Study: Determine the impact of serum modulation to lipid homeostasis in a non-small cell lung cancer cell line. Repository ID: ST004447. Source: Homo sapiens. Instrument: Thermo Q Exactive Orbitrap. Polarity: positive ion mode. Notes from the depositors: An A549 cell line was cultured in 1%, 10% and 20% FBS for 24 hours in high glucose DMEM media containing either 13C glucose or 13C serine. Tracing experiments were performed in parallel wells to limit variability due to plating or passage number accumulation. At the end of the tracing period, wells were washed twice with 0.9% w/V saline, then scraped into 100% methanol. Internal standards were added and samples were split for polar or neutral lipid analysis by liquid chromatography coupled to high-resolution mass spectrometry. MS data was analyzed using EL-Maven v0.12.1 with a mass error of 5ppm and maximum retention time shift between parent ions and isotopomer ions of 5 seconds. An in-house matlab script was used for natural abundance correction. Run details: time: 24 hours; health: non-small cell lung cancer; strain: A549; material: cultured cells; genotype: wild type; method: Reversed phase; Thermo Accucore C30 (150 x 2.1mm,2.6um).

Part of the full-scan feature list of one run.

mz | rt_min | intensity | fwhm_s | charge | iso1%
397.147 | 2.09 | 1.2e6 | 26 | 1 | 15
573.252 | 2.13 | 7.8e6 | 25 | 1 | 26
325.125 | 2.13 | 3.9e6 | 26 | 1 | 15
206.130 | 2.14 | 2.0e6 | 22 | 1 | 8
258.110 | 2.15 | 6.5e6 | 24 | 1 | 9
261.120 | 2.15 | 4.8e6 | 23 | 1 | 5
218.138 | 2.15 | 1.9e6 | 22 | 1 | 13
246.170 | 2.15 | 1.8e6 | 24 | 1 | 12
204.123 | 2.15 | 1.4e6 | 22 | 1 | 12
232.154 | 2.15 | 1.3e6 | 23 | - | -
280.092 | 2.16 | 1.6e6 | 20 | - | -
589.226 | 2.26 | 2.3e6 | 35 | - | -
334.186 | 2.27 | 1.2e6 | 26 | 1 | 12
318.191 | 2.27 | 1.9e6 | 29 | 1 | 15
323.146 | 2.27 | 1.2e6 | 20 | - | -
362.217 | 2.36 | 2.1e6 | 34 | - | -
378.212 | 2.53 | 1.9e6 | 40 | - | -
274.274 | 2.72 | 2.2e6 | 37 | 1 | 16
304.300 | 2.99 | 5.2e6 | 52 | 1 | 23
332.331 | 4.05 | 7.3e6 | 55 | 1 | 25
315.174 | 4.78 | 1.2e6 | 46 | - | -
496.340 | 6.07 | 5.3e6 | 51 | 1 | 27
360.362 | 6.42 | 1.8e6 | 59 | 1 | 27
522.355 | 6.46 | 1.8e6 | 54 | 1 | 28
515.387 | 7.68 | 2.1e6 | 44 | - | -
525.374 | 9.54 | 3.0e6 | 34 | 1 | 17
524.371 | 9.58 | 1.0e7 | 35 | - | -
543.418 | 11.45 | 1.8e6 | 25 | 1 | 28
436.341 | 12.90 | 1.5e7 | 17 | 1 | 29
803.542 | 12.90 | 1.2e7 | 12 | 1 | 54
826.618 | 12.90 | 1.4e6 | 12 | 1 | 55
800.593 | 12.90 | 1.3e6 | 11 | 1 | 18
413.265 | 12.91 | 1.7e7 | 18 | - | -
819.516 | 12.91 | 2.0e6 | 12 | 1 | 48
209.080 | 12.91 | 1.9e6 | 14 | 1 | 10
391.284 | 12.92 | 5.0e7 | 14 | 1 | 27
798.587 | 12.93 | 1.0e7 | 11 | 1 | 54
414.269 | 12.95 | 4.5e6 | 17 | 1 | 12
429.240 | 12.95 | 4.2e6 | 18 | 1 | 27
368.425 | 13.90 | 2.1e6 | 17 | 1 | 26
326.341 | 14.29 | 1.6e6 | 9 | 1 | 21
298.310 | 14.31 | 1.3e6 | 11 | 1 | 18
312.326 | 14.36 | 2.1e7 | 10 | 1 | 22
776.232 | 14.79 | 1.3e6 | 22 | 1 | 61
338.341 | 14.85 | 1.3e7 | 55 | 1 | 24
360.323 | 14.85 | 1.8e6 | 55 | - | -
774.281 | 14.86 | 1.9e6 | 8 | 1 | 25
326.341 | 14.86 | 1.7e6 | 9 | 1 | 21
728.522 | 14.93 | 1.8e6 | 10 | 1 | 37
884.544 | 15.06 | 3.0e6 | 6 | 1 | 46
890.564 | 15.07 | 1.9e6 | 6 | 1 | 39
340.357 | 15.36 | 2.4e6 | 7 | 1 | 21
850.251 | 15.75 | 1.7e6 | 12 | 1 | 69
679.448 | 15.76 | 1.5e6 | 6 | 1 | 36
573.251 | 15.84 | 2.5e6 | 4 | 1 | 23
680.522 | 15.98 | 3.8e6 | 11 | 1 | 38
706.538 | 16.11 | 4.3e6 | 11 | 1 | 38
429.372 | 16.18 | 4.3e6 | 7 | 1 | 34
469.365 | 16.18 | 1.5e6 | 7 | 1 | 32
675.543 | 16.25 | 1.1e7 | 9 | 1 | 42
791.307 | 16.25 | 1.3e6 | 5 | 1 | 26
686.533 | 16.32 | 1.7e6 | 10 | - | -
678.506 | 16.33 | 4.2e6 | 10 | 1 | 37
687.536 | 16.33 | 2.4e6 | 9 | 1 | 56
691.549 | 16.34 | 1.3e6 | 10 | 1 | 43
681.516 | 16.35 | 3.1e6 | 10 | - | -
685.530 | 16.35 | 2.2e6 | 10 | - | -
682.520 | 16.35 | 2.2e6 | 9 | - | -
684.526 | 16.35 | 1.8e6 | 10 | - | -
683.523 | 16.35 | 1.6e6 | 9 | - | -
807.563 | 16.42 | 2.4e6 | 13 | - | -
701.559 | 16.45 | 2.1e7 | 9 | 1 | 44
723.540 | 16.45 | 2.3e6 | 8 | 1 | 37
707.577 | 16.45 | 1.9e6 | 8 | 1 | 35
705.571 | 16.45 | 1.4e6 | 8 | 1 | 39
710.614 | 16.46 | 8.8e6 | 8 | 1 | 42
854.568 | 16.46 | 3.5e6 | 8 | - | -
804.553 | 16.46 | 1.6e6 | 16 | 1 | 46
715.558 | 16.49 | 3.3e6 | 19 | 1 | 41
924.269 | 16.49 | 1.9e6 | 9 | 1 | 88
855.572 | 16.49 | 1.7e6 | 8 | 1 | 33
707.532 | 16.50 | 9.7e6 | 18 | 1 | 52
711.545 | 16.50 | 3.9e6 | 19 | 1 | 67
754.537 | 16.58 | 3.1e6 | 9 | 1 | 36
757.547 | 16.58 | 2.8e6 | 9 | 1 | 50
531.407 | 16.58 | 1.5e6 | 14 | 1 | 28
710.542 | 16.62 | 2.6e6 | 20 | - | -
704.522 | 16.64 | 8.9e6 | 19 | 1 | 42
830.569 | 16.71 | 3.7e6 | 9 | 1 | 45
677.558 | 16.73 | 1.3e6 | 9 | 1 | 41
855.652 | 16.75 | 2.1e6 | 6 | 1 | 43
737.560 | 16.77 | 2.4e6 | 20 | 1 | 72
733.547 | 16.78 | 1.5e7 | 24 | 1 | 46
730.537 | 16.78 | 1.1e7 | 29 | 1 | 43
739.567 | 16.78 | 2.7e6 | 21 | 1 | 51
743.580 | 16.78 | 1.2e6 | 21 | 1 | 40
856.585 | 16.83 | 6.4e6 | 8 | 1 | 51
689.559 | 16.86 | 1.1e7 | 9 | 1 | 42
692.522 | 16.92 | 3.8e6 | 9 | 1 | 36
695.532 | 16.92 | 2.3e6 | 9 | 1 | 59
780.553 | 17.01 | 2.3e7 | 9 | 1 | 48
783.563 | 17.01 | 1.6e7 | 10 | 1 | 52
789.583 | 17.01 | 4.8e6 | 9 | 1 | 68
787.576 | 17.01 | 3.9e6 | 9 | - | -
788.579 | 17.03 | 3.2e6 | 9 | - | -
793.596 | 17.03 | 2.8e6 | 9 | 1 | 38
802.534 | 17.03 | 1.2e6 | 9 | 1 | 50
536.165 | 17.04 | 3.1e6 | 20 | 1 | 39
721.548 | 17.06 | 7.1e6 | 18 | 1 | 44
693.599 | 17.07 | 2.3e6 | 6 | 1 | 39
806.568 | 17.09 | 1.7e7 | 10 | 1 | 54
998.288 | 17.10 | 2.3e6 | 7 | 1 | 88
771.563 | 17.14 | 1.6e6 | 9 | 1 | 46
768.553 | 17.15 | 2.5e6 | 8 | 1 | 42
667.537 | 17.15 | 1.4e6 | 10 | 1 | 38
723.569 | 17.16 | 1.2e7 | 9 | 1 | 40
664.527 | 17.16 | 1.3e6 | 11 | - | -
738.506 | 17.19 | 1.6e6 | 6 | 1 | 42
741.516 | 17.19 | 1.5e6 | 6 | 1 | 46
718.538 | 17.20 | 7.8e6 | 21 | 1 | 41
794.568 | 17.22 | 3.1e6 | 13 | 1 | 42
797.578 | 17.24 | 2.7e6 | 14 | 1 | 43
764.522 | 17.26 | 3.8e6 | 7 | 1 | 45
767.532 | 17.26 | 3.5e6 | 7 | 1 | 38
747.563 | 17.27 | 8.1e6 | 18 | 1 | 43
745.556 | 17.27 | 2.6e6 | 17 | - | -
744.553 | 17.31 | 6.0e6 | 16 | - | -
762.572 | 17.31 | 1.2e6 | 13 | - | -
730.537 | 17.32 | 1.0e7 | 9 | 1 | 42
765.582 | 17.32 | 1.4e6 | 13 | - | -
690.542 | 17.33 | 1.3e6 | 17 | 1 | 45
763.575 | 17.33 | 1.2e6 | 13 | - | -
759.563 | 17.33 | 9.8e6 | 36 | 1 | 47
756.552 | 17.33 | 8.6e6 | 13 | 1 | 43
681.521 | 17.33 | 1.5e6 | 6 | 1 | 40
809.578 | 17.37 | 2.7e7 | 10 | 1 | 55
725.554 | 17.37 | 1.9e7 | 8 | 1 | 42
815.597 | 17.37 | 7.9e6 | 10 | 1 | 60
813.590 | 17.37 | 5.9e6 | 10 | - | -
773.577 | 17.37 | 3.3e6 | 15 | 1 | 45
770.567 | 17.37 | 2.3e6 | 16 | 1 | 54
731.574 | 17.37 | 2.1e6 | 8 | 1 | 42
729.568 | 17.37 | 1.9e6 | 8 | 1 | 44
717.618 | 17.38 | 5.9e6 | 7 | 1 | 37
819.611 | 17.38 | 5.2e6 | 10 | 1 | 40
814.594 | 17.38 | 5.0e6 | 10 | - | -
721.631 | 17.38 | 2.1e6 | 8 | 1 | 41
703.574 | 17.39 | 3.5e8 | 7 | 1 | 44
709.592 | 17.39 | 3.9e7 | 7 | 1 | 39
806.567 | 17.39 | 3.6e7 | 8 | 1 | 51
707.586 | 17.39 | 3.4e7 | 7 | 1 | 41
713.605 | 17.39 | 2.3e7 | 7 | 1 | 32
741.529 | 17.39 | 1.3e6 | 9 | 1 | 49
835.593 | 17.42 | 2.1e7 | 10 | 1 | 44
727.606 | 17.44 | 5.7e6 | 8 | 1 | 33
858.598 | 17.44 | 2.2e6 | 11 | 1 | 62
706.537 | 17.45 | 8.1e7 | 9 | 1 | 43
709.547 | 17.45 | 5.8e7 | 9 | 1 | 69
715.566 | 17.45 | 4.3e7 | 9 | 1 | 62
713.560 | 17.45 | 3.7e7 | 9 | - | -
714.563 | 17.45 | 3.3e7 | 9 | - | -
712.556 | 17.45 | 3.1e7 | 9 | - | -
719.579 | 17.45 | 2.9e7 | 8 | 1 | 48
832.583 | 17.45 | 2.1e7 | 9 | 1 | 49
723.593 | 17.45 | 1.5e7 | 8 | 1 | 43
728.518 | 17.45 | 2.7e6 | 9 | 1 | 46
731.526 | 17.46 | 1.7e6 | 6 | - | -
764.555 | 17.49 | 5.3e6 | 7 | 1 | 42
757.572 | 17.49 | 1.2e6 | 7 | - | -
525.536 | 17.52 | 4.6e6 | 6 | 1 | 34
543.546 | 17.53 | 6.8e6 | 6 | 1 | 34
763.563 | 17.53 | 2.2e6 | 6 | - | -
790.572 | 17.53 | 2.1e6 | 7 | 1 | 45
735.562 | 17.54 | 2.3e8 | 14 | 1 | 52
741.582 | 17.54 | 8.3e7 | 15 | 1 | 57
739.575 | 17.54 | 7.4e7 | 15 | 1 | 71
745.595 | 17.54 | 4.9e7 | 14 | 1 | 38
757.543 | 17.54 | 6.7e6 | 9 | 1 | 44
754.533 | 17.54 | 6.7e6 | 17 | 1 | 46
738.644 | 17.54 | 5.2e6 | 7 | 1 | 44
753.622 | 17.54 | 5.0e6 | 16 | 1 | 39
760.553 | 17.54 | 1.3e6 | 5 | - | -
757.635 | 17.54 | 1.2e6 | 16 | - | -
732.553 | 17.55 | 2.3e8 | 18 | 1 | 45
749.608 | 17.55 | 1.3e7 | 16 | 1 | 41
765.571 | 17.55 | 1.3e6 | 9 | - | -
767.530 | 17.57 | 3.5e6 | 6 | 1 | 50
764.520 | 17.57 | 1.8e6 | 6 | 1 | 49
729.590 | 17.59 | 4.8e6 | 8 | 1 | 43
804.549 | 17.62 | 3.5e6 | 8 | 1 | 52
782.567 | 17.63 | 1.6e8 | 9 | 1 | 50
791.597 | 17.63 | 3.3e7 | 9 | 1 | 63
795.610 | 17.63 | 1.9e7 | 8 | 1 | 39
1072.304 | 17.63 | 1.8e6 | 7 | 1 | 95
785.577 | 17.64 | 1.0e8 | 9 | 1 | 54
789.590 | 17.64 | 2.6e7 | 9 | - | -
790.593 | 17.64 | 2.4e7 | 9 | - | -
793.546 | 17.64 | 3.6e6 | 7 | 1 | 49
799.624 | 17.64 | 2.4e6 | 9 | 1 | 31
807.557 | 17.64 | 2.0e6 | 7 | - | -
817.612 | 17.65 | 5.9e6 | 11 | - | -
821.626 | 17.66 | 3.9e6 | 11 | - | -
791.305 | 17.66 | 3.8e6 | 5 | 1 | 37
774.279 | 17.66 | 1.9e6 | 6 | 1 | 39
819.619 | 17.67 | 5.8e6 | 11 | - | -
823.632 | 17.67 | 1.9e6 | 10 | - | -
766.573 | 17.69 | 4.4e6 | 9 | 1 | 54
818.616 | 17.69 | 3.7e6 | 10 | - | -
822.629 | 17.69 | 1.8e6 | 11 | - | -
833.572 | 17.69 | 1.6e6 | 9 | 1 | 40
729.535 | 17.69 | 1.2e6 | 7 | - | -
808.583 | 17.69 | 1.3e8 | 9 | 1 | 53
811.593 | 17.69 | 8.6e7 | 9 | 1 | 48
722.511 | 17.69 | 1.9e7 | 6 | 1 | 42
725.521 | 17.69 | 8.0e6 | 6 | 1 | 41
820.622 | 17.69 | 2.8e6 | 11 | - | -
769.584 | 17.69 | 2.0e6 | 8 | 1 | 44
731.543 | 17.69 | 1.3e6 | 7 | - | -
830.564 | 17.70 | 3.0e6 | 9 | 1 | 42
690.505 | 17.71 | 2.9e6 | 10 | 1 | 41
748.526 | 17.72 | 4.5e6 | 7 | 1 | 49
751.536 | 17.72 | 2.4e6 | 7 | 1 | 41
834.599 | 17.73 | 1.3e7 | 24 | 1 | 52
837.609 | 17.73 | 1.3e7 | 25 | - | -
693.515 | 17.73 | 2.4e6 | 6 | 1 | 41
792.586 | 17.73 | 1.8e6 | 9 | - | -
780.550 | 17.75 | 3.8e6 | 24 | 1 | 48
761.578 | 17.76 | 1.7e8 | 19 | 1 | 47
758.568 | 17.76 | 1.5e8 | 19 | 1 | 48
765.591 | 17.76 | 2.6e7 | 12 | 1 | 74
771.611 | 17.76 | 1.6e7 | 11 | 1 | 39
775.624 | 17.76 | 2.1e6 | 20 | 1 | 38
767.597 | 17.77 | 2.9e7 | 12 | 1 | 62
719.532 | 17.79 | 8.0e6 | 7 | 1 | 43
716.521 | 17.79 | 7.1e6 | 8 | 1 | 41
740.522 | 17.80 | 1.7e7 | 6 | 1 | 41
743.532 | 17.80 | 1.4e7 | 6 | 1 | 40
711.610 | 17.80 | 4.9e6 | 7 | 1 | 39
709.603 | 17.80 | 4.0e6 | 8 | 1 | 42
715.623 | 17.80 | 2.9e6 | 8 | 1 | 39
747.545 | 17.80 | 2.6e6 | 6 | 1 | 65
753.565 | 17.80 | 1.7e6 | 6 | 1 | 60
705.589 | 17.81 | 7.9e7 | 8 | 1 | 45
749.552 | 17.81 | 3.3e6 | 6 | 1 | 53
710.510 | 17.81 | 1.3e6 | 6 | 1 | 41
610.183 | 17.82 | 2.9e7 | 14 | 1 | 58
907.599 | 17.82 | 2.3e6 | 6 | 1 | 49
719.637 | 17.82 | 1.5e6 | 8 | 1 | 38
904.589 | 17.83 | 2.1e6 | 6 | 1 | 53
772.577 | 17.84 | 1.7e6 | 6 | - | -
625.518 | 17.85 | 1.8e6 | 6 | 1 | 38
787.593 | 17.86 | 7.2e7 | 18 | 1 | 47
784.584 | 17.86 | 6.5e7 | 20 | - | -
766.537 | 17.86 | 3.8e7 | 7 | 1 | 47
769.547 | 17.86 | 3.2e7 | 7 | 1 | 40
788.519 | 17.86 | 1.7e6 | 7 | 1 | 47
791.528 | 17.86 | 1.4e6 | 8 | 1 | 49
628.527 | 17.86 | 1.3e6 | 6 | 1 | 39
790.573 | 17.88 | 6.7e6 | 9 | 1 | 44
845.636 | 17.92 | 3.0e6 | 11 | 1 | 50
843.629 | 17.92 | 2.8e6 | 11 | - | -
816.589 | 17.92 | 2.4e6 | 10 | 1 | 54
797.587 | 17.92 | 1.3e6 | 9 | 1 | 52
783.560 | 17.93 | 1.2e6 | 6 | - | -
839.616 | 17.94 | 7.8e6 | 13 | 1 | 46
838.612 | 17.94 | 6.2e6 | 24 | - | -
727.576 | 17.94 | 4.8e6 | 9 | - | -
728.580 | 17.94 | 4.1e6 | 8 | - | -
849.650 | 17.94 | 1.4e6 | 11 | 1 | 38
723.564 | 17.95 | 1.6e7 | 9 | 1 | 54
717.590 | 17.95 | 6.0e6 | 6 | 1 | 39
726.573 | 17.95 | 3.7e6 | 9 | - | -
733.596 | 17.95 | 2.4e6 | 7 | 1 | 41
842.626 | 17.95 | 1.8e6 | 11 | - | -
844.633 | 17.95 | 1.7e6 | 11 | - | -
720.553 | 17.96 | 2.3e7 | 9 | 1 | 43
729.584 | 17.96 | 4.8e6 | 8 | 1 | 58
745.549 | 17.98 | 8.1e6 | 6 | - | -
742.538 | 17.98 | 6.1e6 | 7 | 1 | 35
836.606 | 17.99 | 3.6e6 | 24 | - | -
751.586 | 18.00 | 1.2e7 | 6 | - | -
865.632 | 18.00 | 3.1e6 | 9 | 1 | 46
864.629 | 18.00 | 2.4e6 | 9 | - | -
660.307 | 18.01 | 1.2e7 | 5 | 1 | 25
690.543 | 18.01 | 7.2e6 | 9 | 1 | 40
677.334 | 18.01 | 6.9e6 | 5 | 1 | 30
1336.634 | 18.01 | 4.0e6 | 4 | 1 | 59
1319.606 | 18.01 | 1.7e6 | 4 | 1 | 61
863.625 | 18.03 | 4.1e6 | 9 | - | -
746.570 | 18.04 | 8.7e7 | 10 | 1 | 46
749.579 | 18.04 | 7.6e7 | 11 | 1 | 48
789.600 | 18.04 | 1.8e7 | 21 | 1 | 56
755.599 | 18.04 | 1.3e7 | 10 | 1 | 58
753.592 | 18.04 | 1.1e7 | 10 | 1 | 74
793.613 | 18.04 | 8.4e6 | 10 | 1 | 70
752.589 | 18.04 | 7.3e6 | 11 | - | -
759.611 | 18.04 | 6.2e6 | 9 | 1 | 36
797.627 | 18.04 | 5.4e6 | 10 | 1 | 41
860.615 | 18.04 | 2.9e6 | 10 | 1 | 54
338.341 | 18.04 | 2.6e6 | 30 | 1 | 23
748.528 | 18.05 | 1.9e7 | 7 | 1 | 42
751.538 | 18.05 | 9.2e6 | 7 | 1 | 42
369.351 | 18.05 | 1.9e6 | 6 | 1 | 33
770.509 | 18.05 | 1.9e6 | 6 | 1 | 42
757.559 | 18.05 | 1.6e6 | 6 | - | -
810.599 | 18.06 | 3.6e7 | 9 | - | -
813.609 | 18.06 | 2.6e7 | 21 | - | -
818.604 | 18.06 | 3.7e6 | 14 | - | -
718.564 | 18.06 | 1.5e6 | 7 | 1 | 72
751.599 | 18.07 | 2.2e7 | 8 | 1 | 43
1146.325 | 18.09 | 2.0e6 | 6 | 1 | 106
819.608 | 18.09 | 1.6e6 | 14 | 1 | 23
794.566 | 18.09 | 1.3e6 | 11 | - | -
774.543 | 18.10 | 5.0e6 | 7 | 1 | 45
777.553 | 18.10 | 2.8e6 | 7 | 1 | 48
775.594 | 18.11 | 4.8e7 | 11 | 1 | 46
772.585 | 18.11 | 3.4e7 | 14 | 1 | 50
766.574 | 18.12 | 5.0e7 | 9 | 1 | 49
716.559 | 18.12 | 1.5e7 | 18 | 1 | 46
769.584 | 18.12 | 6.2e6 | 9 | 1 | 36
761.617 | 18.12 | 1.4e6 | 7 | - | -
663.454 | 18.13 | 1.3e8 | 7 | 1 | 47
680.480 | 18.13 | 1.0e8 | 7 | 1 | 47
708.511 | 18.13 | 1.6e7 | 7 | 1 | 44
1342.926 | 18.13 | 1.2e7 | 5 | 1 | 91
607.391 | 18.13 | 5.8e6 | 6 | 1 | 40
799.594 | 18.13 | 4.7e6 | 9 | 1 | 42
723.511 | 18.13 | 3.1e6 | 7 | 1 | 39
327.077 | 18.13 | 1.5e6 | 6 | 1 | 22
551.328 | 18.13 | 1.3e6 | 7 | 1 | 42
796.584 | 18.14 | 6.5e6 | 8 | 1 | 40
751.586 | 18.14 | 4.2e6 | 10 | - | -
825.610 | 18.14 | 1.7e6 | 13 | 1 | 44
792.590 | 18.15 | 2.3e7 | 12 | 1 | 50
685.435 | 18.15 | 4.6e6 | 6 | 1 | 40
822.600 | 18.15 | 2.9e6 | 11 | 1 | 46
695.568 | 18.15 | 1.8e6 | 10 | - | -
764.574 | 18.15 | 1.6e6 | 9 | 1 | 54
788.558 | 18.15 | 1.6e6 | 9 | - | -
766.540 | 18.18 | 2.7e7 | 6 | 1 | 48
769.549 | 18.18 | 9.9e6 | 6 | 1 | 42
704.522 | 18.18 | 1.6e6 | 7 | 1 | 47
795.566 | 18.18 | 1.3e6 | 12 | - | -
625.519 | 18.18 | 1.2e6 | 6 | 1 | 40
788.520 | 18.18 | 1.2e6 | 6 | 1 | 47
692.558 | 18.19 | 8.3e6 | 11 | 1 | 40
707.531 | 18.19 | 1.2e6 | 6 | 1 | 40
709.554 | 18.20 | 4.6e6 | 5 | 1 | 39
696.573 | 18.20 | 1.3e6 | 10 | - | -
674.512 | 18.23 | 3.9e6 | 6 | 1 | 36
494.565 | 18.25 | 1.8e6 | 6 | 1 | 35
821.637 | 18.25 | 3.6e6 | 9 | - | -
746.510 | 18.26 | 5.2e6 | 7 | 1 | 43
754.538 | 18.26 | 3.8e6 | 6 | 1 | 52
586.518 | 18.26 | 1.2e6 | 6 | 1 | 42
724.528 | 18.27 | 1.4e8 | 6 | 1 | 46
727.537 | 18.27 | 6.6e7 | 6 | 1 | 42
733.557 | 18.27 | 1.2e7 | 7 | - | -
731.550 | 18.27 | 9.8e6 | 6 | - | -
583.508 | 18.27 | 3.0e6 | 6 | 1 | 42
757.547 | 18.27 | 2.2e6 | 6 | 1 | 39
814.613 | 18.28 | 1.2e7 | 20 | - | -
815.617 | 18.28 | 1.0e7 | 11 | 1 | 48
819.629 | 18.28 | 4.0e6 | 9 | 1 | 59
798.599 | 18.28 | 3.4e6 | 10 | - | -
823.643 | 18.28 | 2.7e6 | 9 | 1 | 40
749.519 | 18.28 | 2.3e6 | 7 | - | -
747.599 | 18.28 | 1.6e6 | 5 | 1 | 40
742.575 | 18.29 | 1.1e7 | 8 | 1 | 42
822.640 | 18.29 | 1.9e6 | 9 | - | -
744.590 | 18.30 | 6.9e6 | 6 | 1 | 44
781.633 | 18.30 | 1.7e6 | 7 | 1 | 38
768.589 | 18.31 | 4.5e7 | 7 | 1 | 49
750.543 | 18.31 | 4.1e7 | 7 | 1 | 48
794.605 | 18.31 | 3.7e7 | 7 | 1 | 49
753.553 | 18.31 | 2.3e7 | 6 | 1 | 42
771.600 | 18.31 | 1.7e7 | 6 | 1 | 34
839.625 | 18.31 | 1.3e7 | 6 | 1 | 40
836.615 | 18.31 | 1.0e7 | 7 | - | -
801.610 | 18.31 | 4.0e6 | 10 | 1 | 48
775.611 | 18.31 | 1.9e6 | 5 | 1 | 54
785.605 | 18.31 | 1.5e6 | 5 | 1 | 39
797.614 | 18.32 | 8.2e6 | 7 | 1 | 35
777.619 | 18.32 | 2.8e6 | 7 | 1 | 49
772.525 | 18.32 | 1.7e6 | 6 | 1 | 44
837.613 | 18.34 | 6.6e6 | 7 | 1 | 54
721.585 | 18.34 | 6.1e6 | 12 | 1 | 49
718.574 | 18.35 | 3.1e7 | 12 | 1 | 41
834.600 | 18.35 | 2.4e7 | 5 | 1 | 47
780.588 | 18.35 | 1.8e6 | 5 | 1 | 45
820.618 | 18.35 | 1.3e6 | 7 | 1 | 46
684.202 | 18.36 | 4.3e7 | 9 | 1 | 61
755.640 | 18.36 | 7.8e6 | 6 | 1 | 42
759.654 | 18.36 | 2.0e6 | 6 | - | -
756.549 | 18.36 | 1.3e6 | 3 | - | -
747.613 | 18.37 | 3.4e7 | 6 | 1 | 46
742.596 | 18.37 | 3.4e7 | 6 | - | -
740.589 | 18.37 | 2.9e7 | 6 | - | -
734.569 | 18.38 | 8.5e7 | 7 | 1 | 45
737.579 | 18.38 | 6.9e7 | 7 | 1 | 60
